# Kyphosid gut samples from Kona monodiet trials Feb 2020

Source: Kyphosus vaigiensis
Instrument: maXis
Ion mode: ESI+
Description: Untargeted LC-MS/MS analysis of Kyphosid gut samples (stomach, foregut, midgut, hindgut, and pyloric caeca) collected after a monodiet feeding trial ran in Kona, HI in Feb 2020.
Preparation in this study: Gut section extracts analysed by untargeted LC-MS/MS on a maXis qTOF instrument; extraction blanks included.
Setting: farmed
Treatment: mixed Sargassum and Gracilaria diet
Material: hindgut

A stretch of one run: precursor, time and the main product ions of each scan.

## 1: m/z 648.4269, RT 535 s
648.426,100.0
410.233,6.7
184.889,5.5
137.068,3.9
115.088,3.4

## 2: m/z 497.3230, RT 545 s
495.568,24.0
494.567,50.9
284.814,5.1
229.046,6.5
162.910,4.9
158.967,6.5
156.013,7.0
155.011,100.0
98.984,18.4
90.977,4.8

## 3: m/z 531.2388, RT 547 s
531.239,100.0
529.223,83.5
485.235,2.8
461.265,2.6
460.260,4.6
459.250,4.4
458.247,12.7
457.236,7.1
456.232,13.8
444.234,2.7
442.214,3.7
441.208,3.6
184.890,3.9

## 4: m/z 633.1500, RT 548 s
633.149,100.0
346.786,4.2
264.266,2.9
184.887,4.1

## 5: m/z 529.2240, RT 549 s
529.223,100.0
527.525,1.1
526.518,1.2
516.215,1.6
511.219,1.1
503.250,1.1
502.232,1.5
501.229,1.1
487.244,1.1
485.235,1.4
484.226,1.0
483.213,1.4
470.204,1.3
469.211,1.0
460.252,1.1
459.258,5.1
458.246,6.7
457.236,7.4
456.232,15.9
444.224,1.5
443.221,2.2
442.214,5.2
441.205,3.5
429.202,1.0
301.295,1.3
300.292,2.4
283.273,1.1
282.282,1.5
270.281,2.8
250.218,0.9
190.918,0.9
184.890,2.8
158.964,1.0
142.938,1.0

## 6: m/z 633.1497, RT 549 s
633.150,100.0
465.297,2.3
357.069,3.0
145.048,1.8

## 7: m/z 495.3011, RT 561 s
495.301,100.0
493.226,7.6
229.048,4.9
184.074,7.9
162.908,6.5
155.010,21.5

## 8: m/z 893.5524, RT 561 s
893.548,29.0
616.263,11.0
615.254,17.4
614.253,4.8
583.236,4.2
541.244,9.7
540.245,36.3
539.241,100.0

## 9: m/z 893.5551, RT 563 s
893.550,33.2
616.261,10.5
615.257,16.8
541.250,7.8
540.248,37.8
539.242,100.0
284.814,3.8

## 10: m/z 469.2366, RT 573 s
469.235,100.0
467.541,17.0
467.501,18.5
467.312,5.6
466.530,21.0
466.499,24.3
401.302,8.7
284.815,4.4
185.135,4.4
184.887,4.6
162.908,6.6
155.009,5.0
142.938,47.4
123.041,6.4

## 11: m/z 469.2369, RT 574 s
469.238,100.0
467.497,10.8
466.502,24.7
284.822,3.1
242.250,3.1
162.907,5.3
142.939,62.3
121.103,3.0

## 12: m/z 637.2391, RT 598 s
635.453,8.5
634.447,21.3
634.141,3.5
471.331,4.6
470.332,29.2
469.328,100.0
409.307,14.1
284.815,11.5
162.906,5.0
154.085,4.3
115.086,3.6
104.992,22.0

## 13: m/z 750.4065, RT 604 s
712.382,20.3
711.381,52.6
710.385,49.0
709.379,100.0

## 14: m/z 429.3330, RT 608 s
429.333,100.0
427.301,7.2
205.122,5.5
191.111,3.3
177.092,3.7
165.091,18.2
149.096,3.4
90.977,4.3

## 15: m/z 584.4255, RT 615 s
584.426,100.0
582.404,2.4
564.544,2.1
558.016,4.2
543.241,2.2
356.218,8.3
347.093,2.9
344.206,2.4
343.207,14.7
342.261,2.2
342.203,66.0
284.820,2.8
264.267,2.0
190.901,3.4
184.888,2.2
137.097,2.0
90.976,4.9
82.945,2.6
80.947,4.7

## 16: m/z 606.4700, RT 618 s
606.471,100.0
604.491,6.5
603.406,3.2
588.462,7.4
519.437,4.1
365.244,3.2
364.250,13.4
350.235,3.0
332.228,4.7

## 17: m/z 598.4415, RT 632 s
598.441,100.0
370.235,4.9
358.225,2.7
357.222,12.9
356.218,59.6
287.199,2.5
226.954,2.3

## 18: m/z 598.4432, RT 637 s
598.443,100.0
595.384,5.1
374.238,4.4
370.235,6.5
357.225,13.0
356.219,53.4
226.950,5.4
190.903,6.0
158.966,4.4
90.976,13.9

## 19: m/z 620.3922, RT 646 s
620.396,100.0
558.018,14.2
541.008,7.6
540.006,49.3
478.978,3.6
477.986,19.2
475.995,8.3
455.987,7.4
415.971,6.9
413.979,8.5
396.214,9.8
393.970,12.0
383.201,3.7
382.202,13.9
351.967,3.8
333.950,3.2
331.956,3.5
329.959,3.2
291.942,6.0
288.999,2.8
284.817,4.0
274.929,2.9
269.936,3.2
247.933,3.0
237.111,2.9
226.954,4.4
216.924,8.3
206.973,3.4
158.965,7.4
80.947,3.5

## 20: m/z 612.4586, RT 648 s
612.455,100.0
610.346,24.8
609.337,41.1
371.237,15.1
370.235,38.6
181.085,4.1
158.963,6.9
123.042,4.5
90.975,4.6

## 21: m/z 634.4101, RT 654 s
634.409,100.0
632.396,14.6
631.536,2.5
631.497,2.2
397.213,3.2
396.215,16.8
226.953,12.3
162.050,2.3
158.964,15.1
90.975,2.8

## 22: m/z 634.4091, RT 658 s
634.411,100.0
632.400,5.1
422.196,3.3
397.224,5.2
396.217,24.0
394.205,1.6
226.952,6.7
159.966,1.2
158.964,7.8
90.976,3.4

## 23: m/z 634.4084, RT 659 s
634.408,100.0
632.390,6.0
422.188,1.1
397.227,3.6
396.215,22.4
394.199,1.5
347.095,1.4
226.952,5.5
216.922,1.3
164.922,2.2
163.000,1.4
158.965,6.8
107.966,1.0
90.976,4.1

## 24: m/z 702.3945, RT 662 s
702.391,3.1
637.405,3.2
636.411,12.4
635.412,39.8
634.409,100.0
396.222,4.8
226.952,23.1
158.964,16.8
142.940,5.2
90.976,3.9

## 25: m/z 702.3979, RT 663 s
636.412,11.7
635.412,38.7
634.408,100.0
632.389,3.5
396.217,6.3
227.956,3.6
226.952,25.3
158.965,10.1
90.976,6.1

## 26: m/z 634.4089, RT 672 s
634.409,100.0
632.390,2.8
422.197,3.1
410.233,1.3
397.222,4.3
396.218,24.9
362.929,1.1
361.110,0.9
226.952,14.1
158.963,8.6
90.976,4.1

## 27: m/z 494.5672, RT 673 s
494.566,100.0
361.111,4.8
226.954,11.3
184.888,5.2
158.965,50.1
135.002,4.6
90.975,41.6

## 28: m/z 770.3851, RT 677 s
704.617,4.6
702.390,6.2
636.419,6.0
635.412,28.1
634.409,65.3
430.910,3.9
362.927,20.1
294.937,5.9
227.957,3.5
226.952,100.0
200.952,8.5
164.917,5.5
158.964,30.0
90.975,3.8

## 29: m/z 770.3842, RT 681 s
767.564,7.7
702.395,5.4
636.412,5.5
635.419,16.1
634.412,53.9
430.909,9.7
362.926,21.3
298.023,3.9
294.941,5.4
226.951,100.0
158.964,26.0
90.975,6.1

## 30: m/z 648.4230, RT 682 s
648.424,100.0
646.408,16.3
411.230,2.9
410.233,22.9
408.218,3.2
396.216,5.3
347.097,8.3
232.906,7.8
226.950,10.5
176.068,3.0
175.031,5.1
164.921,21.8
158.965,8.7
142.939,6.8
90.978,4.1

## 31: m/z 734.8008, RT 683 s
691.508,3.4
673.501,4.0
362.926,14.4
294.939,4.4
226.952,100.0
158.964,29.4
90.976,8.6

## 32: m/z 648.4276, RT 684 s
648.425,100.0
646.411,13.2
645.470,2.9
436.206,3.3
411.233,7.0
410.231,19.2
408.216,3.9
347.095,5.0
232.905,2.6
226.953,12.6
164.920,14.7
158.964,6.1
142.940,3.9

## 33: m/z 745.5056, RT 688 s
685.428,4.3
336.929,7.8
270.979,5.9
226.951,12.1
200.954,19.7
164.919,6.2
158.964,7.8
84.080,3.1
84.063,3.5
83.060,100.0

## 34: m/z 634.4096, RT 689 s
634.411,100.0
397.219,3.7
396.217,23.0
362.927,3.1
294.942,1.9
227.955,2.6
226.953,59.1
158.965,22.1
90.976,7.0

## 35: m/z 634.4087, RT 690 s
634.408,100.0
632.389,2.4
422.199,4.1
398.221,2.1
397.220,5.5
396.216,22.1
362.926,4.9
227.955,3.0
226.952,61.5
158.964,25.6
90.976,9.4

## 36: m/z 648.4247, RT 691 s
648.424,100.0
646.407,8.8
412.229,1.9
411.236,3.9
410.231,18.3
347.097,4.3
312.038,1.9
232.906,2.1
226.953,8.5
176.062,1.7
175.034,3.1
164.921,7.6
158.963,6.3
142.940,3.0
90.976,2.1

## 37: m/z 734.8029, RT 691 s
430.913,5.3
362.924,13.6
294.938,4.5
227.953,3.4
226.952,100.0
158.964,27.0
90.976,6.1

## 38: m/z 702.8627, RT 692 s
636.417,9.1
635.415,31.4
634.411,66.4
430.913,6.0
396.216,7.1
362.928,15.0
294.940,5.3
227.955,4.5
226.953,100.0
158.964,24.1
90.976,4.2

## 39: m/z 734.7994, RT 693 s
362.927,13.8
227.956,3.6
226.952,100.0
158.964,28.8
90.976,5.1

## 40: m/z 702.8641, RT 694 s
636.406,5.2
635.415,22.3
634.409,56.1
430.912,6.6
396.216,4.8
362.928,16.9
294.939,9.2
226.952,100.0
158.964,23.1
90.976,4.2
